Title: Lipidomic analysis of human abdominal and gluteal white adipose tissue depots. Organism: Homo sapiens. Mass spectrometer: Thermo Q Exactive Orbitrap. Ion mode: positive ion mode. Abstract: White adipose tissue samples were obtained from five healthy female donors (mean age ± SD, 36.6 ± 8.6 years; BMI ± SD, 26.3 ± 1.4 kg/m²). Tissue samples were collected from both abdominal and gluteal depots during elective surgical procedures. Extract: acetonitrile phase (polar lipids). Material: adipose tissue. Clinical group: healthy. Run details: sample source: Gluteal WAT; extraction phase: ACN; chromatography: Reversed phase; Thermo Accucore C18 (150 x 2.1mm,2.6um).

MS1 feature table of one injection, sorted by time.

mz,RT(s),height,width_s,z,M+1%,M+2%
656.5838,941,2.5e5,92,1,43,-
919.7386,941,9.3e4,38,-,-,-
371.1020,941,6.1e4,43,-,-,-
782.5850,944,4.3e5,13,1,44,-
787.5399,944,4.3e5,13,1,44,-
888.7671,944,1.4e5,56,1,65,-
648.6308,946,2.6e5,14,-,-,-
670.6139,946,2.5e5,11,-,-,-
893.7235,946,1.2e5,51,1,60,-
692.6566,946,1.2e5,11,-,-,-
905.6704,949,2.1e5,24,1,48,-
622.6148,949,1.6e5,11,-,-,-
644.5968,949,1.4e5,11,-,-,-
973.6590,949,8.5e4,16,-,-,-
255.1961,949,6.2e4,118,-,-,-
252.0507,949,4.6e4,16,-,-,-
852.7986,952,6.0e4,76,-,-,-
307.1907,952,5.8e4,81,-,-,-
356.2892,952,5.5e4,38,-,-,-
812.7014,955,1.7e5,16,-,-,-
915.7864,955,7.3e4,30,-,-,-
920.7417,955,7.0e4,32,-,-,-
325.2380,955,5.6e4,35,-,-,-
470.3336,955,5.4e4,49,-,-,-
521.6584,955,5.2e4,11,-,-,-
446.3487,960,6.3e4,59,-,-,-
287.2224,960,5.9e4,110,-,-,-
475.3109,960,5.7e4,64,-,-,-
593.9455,960,5.3e4,38,-,-,-
281.2119,960,5.1e4,24,-,-,-
328.2573,960,5.0e4,24,-,-,-
326.2332,962,5.5e4,51,-,-,-
563.8229,965,5.6e4,30,-,-,-
592.5426,965,4.9e4,24,-,-,-
880.7606,968,8.0e4,287,-,-,-
461.3285,968,7.3e4,235,-,-,-
851.6998,968,6.6e4,21,-,-,-
269.1754,973,5.9e4,78,-,-,-
374.0638,973,5.3e4,56,-,-,-
616.3862,976,6.7e4,16,-,-,-
427.2466,976,4.6e4,13,-,-,-
453.1670,979,5.2e4,32,-,-,-
341.2692,979,5.0e4,43,-,-,-
541.4515,981,4.6e4,21,-,-,-
470.3337,984,5.3e4,73,-,-,-
385.8739,987,5.6e4,19,-,-,-
684.6149,989,1.5e5,43,1,44,-
689.5707,989,9.7e4,43,-,-,-
306.2432,989,5.7e4,145,-,-,-
684.8047,989,5.5e4,19,-,-,-
736.6468,995,1.7e5,24,1,49,-
921.7541,995,1.7e5,32,1,54,-
710.6308,995,1.5e5,40,1,51,-
916.7988,995,1.3e5,38,1,81,-
741.6030,995,1.3e5,24,-,-,-
715.5868,995,1.1e5,35,-,-,-
881.7629,995,7.0e4,38,-,-,-
457.2749,995,5.7e4,134,-,-,-
365.2783,995,5.7e4,19,-,-,-
319.2253,995,5.1e4,64,-,-,-
855.7438,998,6.4e4,21,-,-,-
317.8862,998,5.3e4,64,-,-,-
890.7828,1000,2.6e5,43,1,62,-
895.7382,1000,2.5e5,32,1,51,-
647.5602,1000,1.5e5,11,-,-,-
762.6622,1006,8.1e4,27,-,-,-
767.6183,1006,7.1e4,27,-,-,-
483.3427,1006,6.4e4,186,-,-,-
373.2958,1006,5.7e4,89,-,-,-
270.3162,1006,5.4e4,59,-,-,-
869.7227,1008,6.2e4,46,-,-,-
905.7218,1008,5.3e4,24,-,-,-
363.2941,1008,5.2e4,118,-,-,-
703.5825,1008,5.0e4,16,-,-,-
385.1790,1011,1.1e5,915,-,-,-
931.7374,1011,6.5e4,40,-,-,-
665.4620,1011,6.2e4,209,-,-,-
610.5420,1011,5.4e4,21,-,-,-
541.4521,1011,5.3e4,24,-,-,-
427.2464,1011,5.1e4,35,-,-,-
761.2223,1011,4.8e4,35,-,-,-
849.7755,1011,4.6e4,30,-,-,-
293.1739,1014,5.7e4,62,-,-,-
396.9078,1014,4.8e4,48,-,-,-
565.6042,1016,2.1e5,13,-,-,-
900.7681,1016,5.4e4,30,-,-,-
285.2987,1019,6.0e4,129,-,-,-
650.6464,1022,1.4e5,11,-,-,-
672.6282,1022,1.2e5,11,-,-,-
888.7670,1022,6.7e4,38,-,-,-
893.7246,1022,5.4e4,13,-,-,-
356.3893,1022,4.8e4,19,-,-,-
737.5753,1024,1.8e5,11,-,-,-
732.6186,1024,1.6e5,11,-,-,-
659.4834,1024,5.9e4,38,-,-,-
897.7497,1024,5.5e4,32,-,-,-
926.7824,1027,7.7e4,38,-,-,-
698.6284,1027,6.4e4,11,-,-,-
280.2358,1027,5.6e4,89,-,-,-
400.8287,1032,4.3e4,24,-,-,-
538.5402,1035,9.3e4,27,-,-,-
325.2378,1035,5.1e4,40,-,-,-
918.8116,1038,5.9e4,62,-,-,-
894.8104,1038,5.6e4,11,-,-,-
825.7752,1038,5.5e4,30,-,-,-
615.9587,1038,5.1e4,30,-,-,-
282.2798,1038,4.7e4,19,-,-,-
575.8487,1038,4.4e4,19,-,-,-
610.5420,1041,5.2e4,11,-,-,-
307.1907,1043,6.3e4,24,-,-,-
356.9104,1043,5.9e4,53,-,-,-
592.5426,1043,5.6e4,56,-,-,-
356.3894,1046,5.1e4,64,-,-,-
837.7376,1046,4.8e4,19,-,-,-
642.5338,1046,4.7e4,32,-,-,-
743.6176,1048,1.9e5,29,1,43,-
362.2909,1048,5.9e4,78,-,-,-
373.2957,1048,5.4e4,141,-,-,-
396.9078,1048,5.2e4,45,-,-,-
293.1739,1048,5.0e4,29,-,-,-
795.6492,1051,2.3e5,35,1,50,-
738.6621,1051,2.1e5,32,1,52,-
374.0638,1051,5.4e4,27,-,-,-
852.7989,1051,5.2e4,67,-,-,-
475.3110,1051,5.2e4,24,-,-,-
764.6779,1054,2.9e5,32,1,59,18
790.6938,1054,2.8e5,35,1,54,23
769.6335,1054,2.4e5,32,1,47,-
818.7197,1054,7.1e4,24,-,-,-
853.7302,1054,7.0e4,35,-,-,-
415.1067,1054,6.5e4,96,-,-,-
372.1670,1054,6.0e4,169,-,-,-
578.0411,1054,5.6e4,69,-,-,-
453.1669,1054,4.9e4,27,-,-,-
821.6649,1056,2.2e5,32,1,48,-
712.6463,1056,1.8e5,29,1,46,-
717.6018,1056,1.3e5,32,-,-,-
429.8444,1056,5.4e4,85,-,-,-
356.2894,1056,5.4e4,37,-,-,-
481.2850,1056,4.9e4,13,-,-,-
445.6373,1056,4.8e4,32,-,-,-
902.7835,1059,1.7e5,40,-,-,-
251.1641,1059,5.6e4,21,-,-,-
319.2252,1059,4.8e4,27,-,-,-
687.2033,1062,5.9e4,142,-,-,-
761.2223,1062,5.1e4,19,-,-,-
933.7536,1064,2.3e5,32,1,53,-
842.7262,1064,1.9e5,27,1,62,-
881.7226,1064,1.5e5,16,1,43,-
876.7665,1064,6.9e4,21,-,-,-
541.4518,1064,5.3e4,53,-,-,-
928.7984,1067,2.1e5,35,1,62,-
847.6812,1067,1.6e5,27,-,-,-
885.6749,1067,1.5e5,11,-,-,-
880.7192,1067,1.4e5,11,-,-,-
879.7476,1067,6.9e4,59,-,-,-
553.4610,1067,6.7e4,69,-,-,-
957.7538,1067,6.4e4,19,-,-,-
773.5476,1067,5.2e4,16,-,-,-
659.5154,1067,5.1e4,24,-,-,-
903.7886,1070,1.0e5,37,-,-,-
1128.3186,1072,5.4e5,11,1,109,103
868.7415,1072,1.9e5,19,1,56,-
907.7382,1072,1.7e5,40,1,67,-
726.6621,1072,7.7e4,32,-,-,-
918.8130,1072,6.4e4,40,-,-,-
592.5424,1072,5.5e4,21,-,-,-
296.2309,1072,5.4e4,48,-,-,-
357.1477,1075,3.3e5,1006,-,-,-
873.6964,1075,1.5e5,32,1,65,-
731.6175,1075,6.9e4,24,-,-,-
408.2309,1075,5.8e4,48,-,-,-
757.6336,1078,8.7e4,30,-,-,-
894.7556,1080,1.7e5,19,1,42,-
261.0930,1080,7.0e4,209,-,-,-
453.3990,1080,5.2e4,21,-,-,-
899.7120,1083,1.3e5,32,1,68,-
494.8317,1083,5.6e4,45,-,-,-
359.2054,1083,5.0e4,43,-,-,-
335.2214,1083,4.1e4,19,-,-,-
522.3860,1086,5.9e4,46,-,-,-
425.1354,1089,1.5e5,923,-,-,-
659.4841,1089,6.5e4,77,-,-,-
631.8102,1089,5.5e4,80,-,-,-
396.9077,1089,5.3e4,16,-,-,-
578.3752,1091,6.0e4,64,-,-,-
726.6264,1091,5.5e4,19,-,-,-
424.8982,1091,5.3e4,30,-,-,-
752.6780,1094,1.1e5,40,1,54,-
255.9786,1094,4.8e4,27,-,-,-
319.2253,1094,4.6e4,24,-,-,-
635.8810,1094,4.5e4,24,-,-,-
532.8832,1096,5.0e4,16,-,-,-
778.6935,1099,1.5e5,35,1,50,-
446.3487,1099,6.3e4,78,-,-,-
478.1794,1099,5.2e4,21,-,-,-
453.1668,1099,4.9e4,40,-,-,-
783.6498,1102,1.2e5,38,1,41,-
267.1588,1102,6.1e4,99,-,-,-
360.1511,1102,5.2e4,13,-,-,-
